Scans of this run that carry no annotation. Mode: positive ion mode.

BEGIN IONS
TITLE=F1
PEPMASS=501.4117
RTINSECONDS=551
105.069 34
134.020 25
161.021 22
175.030 21
199.113 22
213.078 21
226.101 29
226.949 75
265.179 19
275.071 16
275.167 22
291.168 22
293.213 24
302.217 17
322.230 22
333.710 19
336.256 20
338.382 20
350.715 24
359.778 24
362.924 24
371.320 21
372.364 35
373.366 20
374.368 22
380.117 19
391.209 23
423.341 17
435.272 20
435.492 23
437.184 21
457.294 22
461.137 17
493.848 23
499.353 20
499.462 100
END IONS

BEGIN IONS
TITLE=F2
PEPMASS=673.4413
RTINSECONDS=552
111.079 5
161.137 4
195.070 5
207.100 4
221.119 5
266.182 4
277.062 5
277.136 5
295.107 4
295.166 4
308.338 5
313.273 5
318.184 4
323.134 4
327.226 4
332.163 4
341.234 5
381.437 5
397.224 5
415.292 4
485.225 5
503.274 5
507.429 4
520.126 5
547.396 5
566.381 4
585.376 5
589.414 4
608.464 4
613.444 4
657.484 4
670.443 4
670.502 5
671.403 12
671.444 5
673.448 100
END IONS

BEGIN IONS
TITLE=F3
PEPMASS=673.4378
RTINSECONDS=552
85.017 68
147.116 60
174.089 79
195.120 67
208.041 64
253.094 79
262.115 67
264.091 65
276.085 79
291.148 60
294.153 76
300.072 69
335.126 69
335.268 68
340.305 72
341.304 82
343.717 72
360.731 71
391.272 69
397.331 64
411.290 74
485.252 63
488.268 67
496.944 72
503.774 69
507.942 71
510.286 64
525.337 60
543.343 64
594.387 65
598.358 61
601.249 63
613.433 63
655.403 61
658.469 100
671.413 89
END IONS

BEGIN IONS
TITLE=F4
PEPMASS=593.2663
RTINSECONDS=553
135.080 11
137.130 12
140.958 10
179.069 15
228.126 10
239.080 10
265.131 10
323.181 9
368.663 12
395.346 11
403.297 12
411.177 10
413.254 10
445.240 10
446.205 9
459.215 11
461.229 9
467.270 10
477.209 9
477.266 11
492.345 10
497.397 11
506.301 9
532.436 11
533.248 33
534.253 20
551.423 10
561.249 10
565.240 13
574.372 12
590.467 11
591.230 9
591.352 10
591.436 13
591.522 13
593.273 100
END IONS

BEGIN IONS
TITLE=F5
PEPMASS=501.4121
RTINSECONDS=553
105.067 5
109.070 5
143.083 5
158.962 5
205.077 5
217.171 6
221.154 6
226.950 9
228.950 6
234.071 5
240.942 5
242.142 5
248.135 5
249.221 5
263.125 6
266.256 5
273.127 5
295.686 5
333.717 6
342.777 6
359.303 6
363.371 6
363.932 6
367.182 5
368.285 7
372.230 5
374.295 5
389.185 5
389.232 6
445.249 7
457.116 5
460.142 5
483.359 5
499.353 5
499.461 17
501.419 100
END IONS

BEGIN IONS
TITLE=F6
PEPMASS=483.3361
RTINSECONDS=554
97.100 9
109.006 10
133.123 8
135.096 9
159.014 8
172.132 6
182.115 7
229.064 6
278.897 6
331.256 6
335.078 6
343.178 9
347.172 7
347.265 9
359.288 11
363.215 7
368.277 7
369.214 8
425.231 7
430.839 8
437.252 8
440.310 7
440.949 7
443.322 7
444.371 7
450.366 7
458.180 7
464.524 7
466.457 7
467.398 6
472.282 7
480.547 7
481.352 12
481.455 8
481.551 8
483.342 100
END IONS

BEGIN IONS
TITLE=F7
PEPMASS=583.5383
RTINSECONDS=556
111.114 8
122.074 8
151.150 8
154.986 9
159.072 9
166.094 10
177.090 10
187.151 9
203.106 8
226.945 8
241.155 9
242.927 9
256.262 100
257.269 8
258.944 9
287.161 11
316.226 9
327.230 9
328.245 8
332.223 8
362.300 10
375.230 9
380.236 9
400.323 9
429.300 8
456.213 8
456.374 8
503.373 16
516.761 11
540.321 8
562.483 8
565.271 9
566.501 9
580.853 11
581.291 9
583.540 51
END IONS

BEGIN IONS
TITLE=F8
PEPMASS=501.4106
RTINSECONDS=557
105.069 9
147.120 4
157.065 4
158.960 7
177.164 4
198.069 4
218.107 4
221.103 4
223.100 5
226.949 7
252.888 4
263.131 4
293.168 4
301.238 4
310.203 4
351.229 4
359.282 9
360.783 6
368.289 5
368.796 4
369.194 4
369.286 4
377.799 4
388.261 5
389.839 4
392.213 5
397.360 6
418.253 4
472.285 4
476.399 4
484.325 4
498.208 4
499.159 8
499.421 6
499.453 9
501.416 100
END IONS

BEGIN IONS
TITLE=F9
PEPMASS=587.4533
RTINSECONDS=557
96.090 10
105.068 10
121.065 12
133.097 10
160.993 10
167.070 9
230.056 10
253.154 10
256.261 100
257.261 18
258.156 10
263.111 9
273.100 10
283.113 9
298.230 9
301.213 9
307.224 9
315.176 10
351.147 9
359.159 10
417.785 10
424.278 12
429.332 10
438.228 11
441.885 10
444.760 10
447.312 10
457.361 10
459.338 11
460.371 9
545.262 10
584.536 13
585.314 11
585.386 17
585.471 9
587.461 48
END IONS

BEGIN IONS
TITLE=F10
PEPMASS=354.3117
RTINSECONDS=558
99.061 7
113.078 7
114.077 4
117.071 6
127.092 4
129.074 4
131.089 4
181.194 3
295.279 10
296.282 4
313.291 33
314.295 6
331.301 100
332.305 32
333.298 3
334.299 6
349.311 9
350.310 3
END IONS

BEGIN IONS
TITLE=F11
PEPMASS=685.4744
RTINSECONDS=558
125.059 3
147.127 3
226.955 4
230.927 4
313.271 4
351.297 4
353.282 11
354.277 3
362.918 4
381.199 3
391.299 4
405.101 4
407.303 4
408.823 3
425.355 4
429.242 4
447.152 4
482.366 3
486.198 3
494.254 3
519.394 4
519.920 5
544.243 4
555.406 3
579.424 4
604.253 4
626.131 4
637.156 3
640.325 4
652.135 3
661.531 4
682.442 4
682.556 3
683.387 6
683.496 5
685.483 100
END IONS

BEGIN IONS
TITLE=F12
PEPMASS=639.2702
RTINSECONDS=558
207.143 29
279.119 29
301.213 29
304.196 30
304.230 29
337.161 51
340.359 30
390.854 32
422.246 52
423.259 32
433.176 29
437.178 31
465.223 66
477.348 29
493.263 29
503.063 30
507.276 46
508.264 48
513.365 30
535.267 100
536.253 31
538.256 45
551.247 47
552.273 43
553.265 60
554.769 31
556.993 30
562.282 34
578.273 40
579.255 29
595.306 40
600.457 30
621.272 36
631.942 31
635.469 29
636.323 29
END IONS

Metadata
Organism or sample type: Cyanobacteria
MS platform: maXis
Preparation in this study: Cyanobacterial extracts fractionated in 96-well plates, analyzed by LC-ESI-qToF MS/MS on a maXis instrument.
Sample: method: LC-ESI-qToF MS/MS, maXis
Dataset: Cyanobacteria
